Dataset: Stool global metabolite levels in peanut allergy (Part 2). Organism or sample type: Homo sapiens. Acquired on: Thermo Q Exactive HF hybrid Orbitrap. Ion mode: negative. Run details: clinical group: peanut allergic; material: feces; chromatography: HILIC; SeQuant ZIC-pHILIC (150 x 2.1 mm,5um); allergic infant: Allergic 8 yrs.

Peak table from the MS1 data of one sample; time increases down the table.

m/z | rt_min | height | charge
117.018 | 15.45 | 1.5e5 | -
105.935 | 15.45 | 4.6e4 | -
129.055 | 15.52 | 4.5e4 | -
113.024 | 15.59 | 5.1e4 | -
98.966 | 15.59 | 4.6e4 | -
117.055 | 15.63 | 6.5e4 | -
89.039 | 15.63 | 6.2e4 | -
89.008 | 15.63 | 5.6e4 | -
89.008 | 15.72 | 5.7e4 | -
262.987 | 15.72 | 5.4e4 | 1
91.039 | 15.80 | 7.3e4 | -
134.960 | 15.82 | 6.2e4 | -
105.935 | 15.82 | 4.5e4 | -
117.018 | 15.84 | 1.6e5 | 1
122.967 | 15.84 | 1.4e5 | -
131.034 | 15.84 | 4.8e4 | -
89.038 | 15.86 | 5.8e4 | -
140.965 | 15.88 | 1.2e5 | 1
116.928 | 15.88 | 4.6e4 | -
188.939 | 15.90 | 2.1e5 | 1
89.008 | 15.90 | 6.1e4 | -
121.029 | 15.97 | 1.2e5 | -
92.021 | 15.99 | 5.4e4 | -
89.038 | 16.01 | 5.7e4 | -
93.000 | 16.09 | 5.1e4 | -
143.107 | 16.12 | 1.1e5 | -
105.935 | 16.12 | 4.4e4 | -
235.953 | 16.14 | 5.5e4 | -
131.034 | 16.14 | 4.8e4 | -
96.959 | 16.16 | 1.0e5 | -
302.052 | 16.16 | 6.4e4 | -
129.055 | 16.16 | 5.2e4 | -
91.039 | 16.20 | 6.3e4 | -
89.039 | 16.20 | 6.1e4 | -
89.039 | 16.29 | 5.9e4 | -
117.055 | 16.31 | 5.8e4 | -
197.009 | 16.35 | 3.0e5 | -
261.007 | 16.35 | 2.8e5 | 1
143.107 | 16.35 | 1.3e5 | -
89.008 | 16.38 | 6.0e4 | -
129.999 | 16.40 | 3.0e5 | -
96.976 | 16.40 | 4.4e4 | -
89.039 | 16.42 | 6.1e4 | -
244.046 | 16.44 | 6.0e4 | 1
281.108 | 16.44 | 4.9e4 | -
122.967 | 16.46 | 1.4e5 | -
89.008 | 16.46 | 6.2e4 | -
91.039 | 16.48 | 6.6e4 | -
92.021 | 16.48 | 6.1e4 | -
89.038 | 16.53 | 5.7e4 | -
105.935 | 16.55 | 5.3e4 | -
89.008 | 16.61 | 6.2e4 | -
140.965 | 16.66 | 1.3e5 | -
121.029 | 16.66 | 1.2e5 | -
98.966 | 16.66 | 5.0e4 | -
122.967 | 16.68 | 1.4e5 | -
134.960 | 16.68 | 6.4e4 | -
89.008 | 16.68 | 6.2e4 | -
89.039 | 16.77 | 6.4e4 | -
288.036 | 16.77 | 6.0e4 | 1
116.928 | 16.77 | 5.3e4 | -
111.019 | 16.77 | 5.3e4 | -
89.008 | 16.81 | 5.9e4 | -
134.960 | 16.85 | 5.4e4 | -
171.139 | 16.92 | 4.8e4 | -
122.967 | 16.97 | 1.5e5 | -
89.039 | 16.97 | 6.1e4 | -
117.055 | 16.97 | 4.8e4 | -
131.034 | 17.01 | 4.6e4 | -
89.008 | 17.14 | 6.4e4 | -
228.932 | 17.16 | 1.1e5 | -
246.930 | 17.16 | 7.2e4 | -
294.903 | 17.16 | 4.9e4 | -
115.076 | 17.18 | 1.2e5 | -
134.960 | 17.25 | 7.1e4 | -
91.039 | 17.25 | 6.1e4 | -
89.008 | 17.25 | 5.8e4 | -
89.039 | 17.25 | 5.6e4 | -
116.928 | 17.27 | 8.0e4 | -
249.145 | 17.29 | 5.2e4 | -
89.038 | 17.31 | 6.4e4 | -
89.008 | 17.35 | 6.8e4 | -
117.018 | 17.37 | 8.9e4 | -
98.966 | 17.37 | 5.9e4 | -
111.019 | 17.37 | 5.4e4 | -
89.039 | 17.42 | 5.8e4 | -
96.959 | 17.44 | 5.9e4 | -
89.039 | 17.46 | 6.8e4 | -
172.957 | 17.48 | 1.2e5 | -
91.039 | 17.48 | 7.2e4 | -
105.935 | 17.48 | 4.5e4 | -
189.073 | 17.52 | 4.6e4 | -
171.075 | 17.54 | 7.5e4 | -
89.008 | 17.54 | 6.8e4 | -
215.064 | 17.54 | 6.0e4 | -
117.055 | 17.54 | 5.6e4 | -
216.060 | 17.54 | 5.2e4 | 1
285.154 | 17.56 | 6.3e4 | 1
246.121 | 17.61 | 7.1e4 | 1
98.024 | 17.61 | 4.7e4 | -
183.125 | 17.63 | 6.4e4 | -
111.019 | 17.65 | 7.2e4 | -
143.107 | 17.67 | 1.7e5 | 1
157.123 | 17.67 | 1.6e5 | -
134.960 | 17.67 | 8.0e4 | -
117.055 | 17.67 | 5.8e4 | -
89.039 | 17.69 | 6.7e4 | -
171.139 | 17.69 | 5.6e4 | -
174.985 | 17.69 | 5.5e4 | -
96.976 | 17.69 | 4.9e4 | -
129.055 | 17.69 | 4.4e4 | -
94.992 | 17.71 | 4.4e4 | -
121.029 | 17.75 | 1.6e5 | -
101.060 | 17.75 | 7.9e4 | -
95.979 | 17.77 | 8.7e4 | -
91.039 | 17.77 | 6.9e4 | -
89.038 | 17.77 | 5.2e4 | -
105.935 | 17.79 | 4.5e4 | -
171.139 | 17.88 | 4.7e4 | -
89.008 | 17.92 | 6.4e4 | -
122.967 | 17.98 | 1.6e5 | -
184.967 | 17.98 | 8.1e4 | -
244.166 | 18.01 | 4.8e4 | -
162.960 | 18.07 | 1.0e5 | -
111.019 | 18.16 | 4.8e4 | -
246.930 | 18.19 | 8.0e4 | -
117.055 | 18.19 | 5.0e4 | -
89.039 | 18.27 | 5.9e4 | -
89.008 | 18.32 | 5.3e4 | -
89.039 | 18.42 | 6.5e4 | -
156.943 | 18.46 | 1.7e5 | -
89.008 | 18.51 | 6.8e4 | -
98.966 | 18.51 | 4.8e4 | -
116.928 | 18.53 | 1.0e5 | -
89.038 | 18.53 | 6.4e4 | -
94.992 | 18.53 | 5.4e4 | -
117.018 | 18.61 | 7.7e4 | -
95.979 | 18.61 | 7.1e4 | -
89.039 | 18.61 | 7.0e4 | -
89.008 | 18.66 | 6.7e4 | -
140.965 | 18.68 | 1.6e5 | -
180.958 | 18.68 | 1.1e5 | -
89.039 | 18.70 | 6.5e4 | -
94.992 | 18.74 | 6.0e4 | -
222.915 | 18.78 | 9.4e4 | -
122.967 | 18.80 | 1.2e5 | -
91.039 | 18.84 | 7.1e4 | -
122.967 | 18.89 | 1.4e5 | -
116.928 | 18.99 | 6.5e4 | -
129.055 | 18.99 | 4.7e4 | 1
95.979 | 19.03 | 8.8e4 | -
105.935 | 19.06 | 4.5e4 | -
94.992 | 19.10 | 6.1e4 | -
98.966 | 19.14 | 6.2e4 | -
89.008 | 19.18 | 7.6e4 | -
111.019 | 19.18 | 6.0e4 | -
117.055 | 19.18 | 5.2e4 | -
145.066 | 19.21 | 1.0e5 | -
117.018 | 19.23 | 7.4e4 | -
131.034 | 19.23 | 4.7e4 | -
89.038 | 19.25 | 6.5e4 | -
105.935 | 19.25 | 5.2e4 | -
128.034 | 19.25 | 4.5e4 | -
251.062 | 19.27 | 9.4e4 | 1
176.071 | 19.27 | 5.3e4 | -
76.969 | 19.27 | 5.1e4 | -
166.054 | 19.29 | 9.7e4 | -
331.184 | 19.29 | 4.6e4 | 1
313.186 | 19.31 | 1.6e5 | 1
203.088 | 19.31 | 1.4e5 | 1
230.075 | 19.31 | 1.4e5 | -
153.112 | 19.31 | 1.1e5 | -
91.039 | 19.31 | 7.7e4 | -
171.138 | 19.31 | 6.9e4 | -
291.055 | 19.31 | 6.4e4 | -
111.019 | 19.31 | 5.0e4 | -
219.066 | 19.33 | 1.0e5 | 1
319.063 | 19.33 | 5.6e4 | -
199.170 | 19.33 | 4.5e4 | 1
145.129 | 19.35 | 1.6e5 | 1
146.095 | 19.35 | 5.8e4 | -
96.959 | 19.35 | 5.0e4 | -
89.039 | 19.37 | 7.9e4 | -
129.055 | 19.39 | 5.3e4 | -
128.034 | 19.39 | 4.9e4 | -
105.935 | 19.39 | 4.7e4 | -
145.130 | 19.41 | 1.1e5 | -
232.976 | 19.41 | 8.4e4 | 1
174.985 | 19.41 | 6.3e4 | -
156.942 | 19.43 | 6.6e4 | -
143.107 | 19.46 | 1.6e5 | -
117.018 | 19.46 | 6.0e4 | -
89.039 | 19.48 | 7.7e4 | -
134.960 | 19.52 | 8.8e4 | -
93.000 | 19.52 | 6.9e4 | -
89.008 | 19.54 | 7.9e4 | -
98.966 | 19.59 | 4.9e4 | -
111.019 | 19.59 | 4.8e4 | -
94.992 | 19.65 | 6.9e4 | -
117.055 | 19.69 | 4.6e4 | -
162.960 | 19.75 | 9.9e4 | -
95.979 | 19.75 | 6.9e4 | -
116.928 | 19.80 | 7.4e4 | -
89.039 | 19.80 | 6.8e4 | -
122.967 | 19.82 | 1.3e5 | -
89.008 | 19.84 | 7.0e4 | -
91.039 | 19.86 | 4.8e4 | -
116.928 | 19.99 | 5.7e4 | -
89.038 | 20.07 | 6.9e4 | -
98.966 | 20.07 | 5.4e4 | -
116.928 | 20.18 | 4.6e4 | -
89.039 | 20.24 | 7.4e4 | -
117.018 | 20.24 | 5.5e4 | -
174.107 | 20.26 | 6.8e4 | -
89.008 | 20.30 | 7.1e4 | -
195.086 | 20.41 | 7.7e4 | -
131.082 | 20.41 | 5.2e4 | -
174.985 | 20.43 | 5.7e4 | -
117.055 | 20.43 | 4.7e4 | -
117.018 | 20.49 | 6.1e4 | -
129.055 | 20.49 | 4.7e4 | 1
116.928 | 20.51 | 4.7e4 | -
89.008 | 20.53 | 7.2e4 | -
89.039 | 20.91 | 7.1e4 | -
98.966 | 20.93 | 4.8e4 | -
122.967 | 20.97 | 1.3e5 | -
101.060 | 20.97 | 7.8e4 | -
89.008 | 20.97 | 7.1e4 | -
116.928 | 21.03 | 6.9e4 | -
94.992 | 21.06 | 1.1e5 | -
89.038 | 21.08 | 7.2e4 | -
117.019 | 21.08 | 5.6e4 | -
88.039 | 21.10 | 1.1e5 | -
89.008 | 21.12 | 7.2e4 | -
105.935 | 21.27 | 4.4e4 | -
94.992 | 21.29 | 1.4e5 | -
91.039 | 21.29 | 6.8e4 | -
93.000 | 21.29 | 6.0e4 | -
117.019 | 21.29 | 5.2e4 | -
122.967 | 21.36 | 1.2e5 | -
129.055 | 21.36 | 4.4e4 | 1
89.008 | 21.38 | 7.6e4 | -
98.966 | 21.38 | 4.5e4 | -
115.076 | 21.42 | 1.1e5 | -
93.000 | 21.46 | 6.8e4 | -
94.992 | 21.51 | 1.3e5 | -
89.038 | 21.51 | 6.6e4 | -
89.038 | 21.53 | 7.6e4 | -
117.018 | 21.55 | 6.4e4 | -
87.008 | 21.55 | 5.1e4 | -
89.008 | 21.66 | 7.1e4 | -
89.039 | 21.68 | 6.1e4 | -
90.027 | 21.77 | 1.5e5 | 1
101.060 | 21.81 | 6.9e4 | -
89.008 | 21.98 | 7.3e4 | -
89.038 | 22.03 | 7.1e4 | -
116.928 | 22.08 | 4.5e4 | -
122.967 | 22.10 | 1.3e5 | -
95.979 | 22.14 | 6.8e4 | -
89.039 | 22.16 | 7.4e4 | -
94.992 | 22.21 | 1.8e5 | -
98.966 | 22.21 | 5.0e4 | -
89.008 | 22.23 | 7.8e4 | -
92.021 | 22.25 | 7.8e4 | -
89.038 | 22.25 | 6.3e4 | -
91.039 | 22.27 | 7.0e4 | -
89.039 | 22.42 | 7.8e4 | -
87.008 | 22.44 | 4.6e4 | -
117.019 | 22.53 | 5.7e4 | -
105.935 | 22.64 | 4.5e4 | -
89.038 | 22.68 | 7.8e4 | -
117.018 | 22.68 | 5.8e4 | -
161.045 | 22.72 | 4.6e4 | -
89.009 | 22.96 | 5.8e4 | -
227.915 | 23.07 | 4.4e4 | -
176.071 | 23.09 | 5.2e4 | -
98.966 | 23.09 | 4.5e4 | -
89.008 | 23.18 | 8.4e4 | -
89.038 | 23.27 | 7.4e4 | -
117.018 | 23.31 | 4.7e4 | -
122.967 | 23.49 | 1.3e5 | -
89.039 | 23.49 | 7.4e4 | -
89.008 | 23.53 | 7.5e4 | -
117.018 | 23.55 | 4.4e4 | -
89.038 | 23.57 | 7.4e4 | -
129.055 | 23.59 | 5.0e4 | -
98.966 | 23.59 | 4.6e4 | -
128.035 | 23.62 | 4.4e4 | -
134.960 | 23.72 | 1.1e5 | -
89.038 | 23.79 | 6.4e4 | -
166.054 | 23.83 | 8.3e4 | -
89.008 | 23.87 | 7.4e4 | -
91.039 | 23.92 | 6.5e4 | -
92.021 | 23.92 | 6.3e4 | -
89.039 | 24.06 | 8.3e4 | -
101.023 | 24.06 | 6.6e4 | -
140.965 | 24.11 | 2.5e5 | -
117.018 | 24.15 | 4.7e4 | -
91.039 | 24.17 | 6.6e4 | -
89.038 | 24.22 | 7.2e4 | -
101.023 | 24.22 | 7.0e4 | -
117.018 | 24.22 | 4.9e4 | -
122.967 | 24.24 | 1.1e5 | -
101.060 | 24.26 | 6.4e4 | -
89.009 | 24.28 | 6.2e4 | -
89.038 | 24.32 | 8.2e4 | -
74.990 | 24.32 | 6.9e4 | -
134.960 | 24.34 | 1.2e5 | -
129.055 | 24.39 | 5.0e4 | -
101.060 | 24.45 | 7.2e4 | -
76.990 | 24.45 | 4.9e4 | -
89.009 | 24.48 | 7.0e4 | -
89.039 | 24.50 | 7.8e4 | -
91.039 | 24.54 | 6.5e4 | -
117.018 | 24.59 | 5.5e4 | -
89.038 | 24.61 | 8.2e4 | -
98.966 | 24.61 | 5.0e4 | -
128.034 | 24.61 | 4.4e4 | -
129.055 | 24.72 | 4.7e4 | -
89.009 | 24.74 | 6.5e4 | -
174.985 | 24.74 | 5.2e4 | -
93.018 | 24.76 | 4.5e4 | -
101.023 | 24.78 | 6.1e4 | -
91.039 | 24.78 | 6.0e4 | -
129.055 | 24.80 | 4.9e4 | -
76.990 | 24.83 | 5.0e4 | -
247.912 | 24.87 | 6.6e4 | -
101.060 | 24.87 | 5.9e4 | -
117.018 | 24.91 | 5.7e4 | -
91.039 | 24.97 | 8.4e4 | -
89.008 | 25.00 | 8.7e4 | -
90.027 | 25.02 | 1.6e5 | 1
92.033 | 25.08 | 4.5e4 | -
89.038 | 25.13 | 8.7e4 | -
129.055 | 25.13 | 4.9e4 | -
328.879 | 25.19 | 4.5e4 | -
115.076 | 25.25 | 9.1e4 | -
89.038 | 25.25 | 8.6e4 | -
91.039 | 25.34 | 6.1e4 | -
101.023 | 25.36 | 6.7e4 | -
250.920 | 25.36 | 6.3e4 | -
89.009 | 25.38 | 7.6e4 | -
101.003 | 25.38 | 4.6e4 | -
300.894 | 25.40 | 5.4e4 | 2
101.060 | 25.42 | 5.5e4 | -
129.055 | 25.42 | 4.5e4 | -
101.023 | 25.48 | 6.1e4 | -
88.039 | 25.51 | 9.0e4 | -
89.039 | 25.51 | 8.9e4 | -
140.977 | 25.51 | 4.7e4 | -
101.003 | 25.53 | 4.5e4 | -
89.008 | 25.57 | 8.8e4 | -
89.038 | 25.57 | 8.0e4 | -
100.966 | 25.57 | 4.7e4 | -
91.039 | 25.61 | 7.1e4 | -
98.966 | 25.61 | 5.2e4 | -
101.060 | 25.63 | 6.1e4 | -
176.071 | 25.63 | 4.8e4 | -
100.967 | 25.63 | 4.7e4 | -
291.895 | 25.68 | 6.8e4 | -
93.000 | 25.70 | 7.8e4 | -
117.018 | 25.72 | 4.8e4 | -
89.039 | 25.76 | 9.2e4 | -
101.023 | 25.76 | 5.9e4 | -
128.035 | 25.80 | 4.5e4 | -
89.009 | 25.85 | 7.0e4 | -
134.960 | 25.87 | 9.6e4 | -
93.018 | 25.87 | 4.4e4 | -
303.902 | 25.96 | 7.2e4 | -
89.038 | 25.98 | 9.6e4 | -
111.019 | 25.98 | 5.0e4 | -
101.003 | 26.00 | 1.1e5 | -
283.906 | 26.00 | 6.0e4 | -
128.034 | 26.00 | 5.6e4 | -
121.029 | 26.07 | 1.5e5 | 1
150.962 | 26.07 | 5.6e4 | -
143.107 | 26.09 | 1.9e5 | -
356.884 | 26.09 | 8.0e4 | 2
87.008 | 26.09 | 6.2e4 | -
364.873 | 26.09 | 5.1e4 | -
124.001 | 26.12 | 6.3e4 | -
176.071 | 26.12 | 4.7e4 | -
101.980 | 26.14 | 8.1e4 | -
92.021 | 26.14 | 7.1e4 | -
117.018 | 26.14 | 6.0e4 | -
93.018 | 26.14 | 5.1e4 | -
129.055 | 26.14 | 4.8e4 | -
100.967 | 26.16 | 1.4e5 | -
101.003 | 26.16 | 9.8e4 | -
145.007 | 26.16 | 4.4e4 | -
89.008 | 26.18 | 1.0e5 | -
171.138 | 26.18 | 8.5e4 | -
144.943 | 26.18 | 7.0e4 | -
98.966 | 26.18 | 6.8e4 | -
146.979 | 26.18 | 6.6e4 | -
84.990 | 26.20 | 2.9e5 | -
440.860 | 26.20 | 8.6e4 | -
378.886 | 26.20 | 7.9e4 | -
101.023 | 26.20 | 5.9e4 | -
174.985 | 26.20 | 5.9e4 | -
